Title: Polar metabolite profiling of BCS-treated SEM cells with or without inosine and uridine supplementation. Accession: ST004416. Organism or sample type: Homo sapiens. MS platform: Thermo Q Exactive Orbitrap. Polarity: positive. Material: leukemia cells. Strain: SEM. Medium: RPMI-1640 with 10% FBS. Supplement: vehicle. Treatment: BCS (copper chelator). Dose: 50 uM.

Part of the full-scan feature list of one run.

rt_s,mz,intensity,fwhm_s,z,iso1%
465,157.013,3.9e5,17,-,-
465,289.041,3.8e5,16,-,-
465,409.077,3.6e5,24,-,-
465,433.095,3.5e5,23,-,-
465,178.123,3.4e5,26,-,-
465,416.001,2.7e5,11,-,-
465,397.044,2.7e5,13,-,-
465,228.108,2.6e5,9,-,-
465,180.087,2.5e5,21,-,-
465,356.071,2.4e5,16,-,-
465,664.057,2.1e5,7,-,-
465,283.078,2.0e5,31,-,-
465,398.129,2.0e5,18,-,-
465,208.170,1.6e5,10,-,-
465,333.107,1.6e5,10,-,-
465,225.039,1.4e5,10,-,-
466,191.066,9.2e5,22,-,-
466,288.055,8.9e5,10,-,-
466,185.056,7.3e5,15,-,-
466,128.034,6.3e5,18,-,-
466,301.053,6.2e5,18,-,-
466,414.123,5.4e5,16,-,-
466,158.154,4.6e5,25,-,-
466,335.037,4.6e5,16,-,-
466,371.042,3.8e5,23,-,-
466,276.071,3.7e5,18,-,-
466,561.095,3.0e5,9,-,-
466,415.028,2.7e5,21,-,-
466,428.139,2.6e5,21,-,-
466,214.071,2.5e5,22,-,-
466,251.076,2.4e5,18,-,-
466,178.071,2.4e5,59,-,-
466,282.082,2.4e5,14,-,-
466,400.144,2.2e5,26,-,-
466,183.029,2.2e5,17,-,-
466,297.100,2.1e5,8,-,-
466,139.039,2.1e5,20,-,-
466,225.048,2.1e5,10,-,-
466,282.279,1.9e5,13,-,-
466,341.044,1.8e5,10,-,-
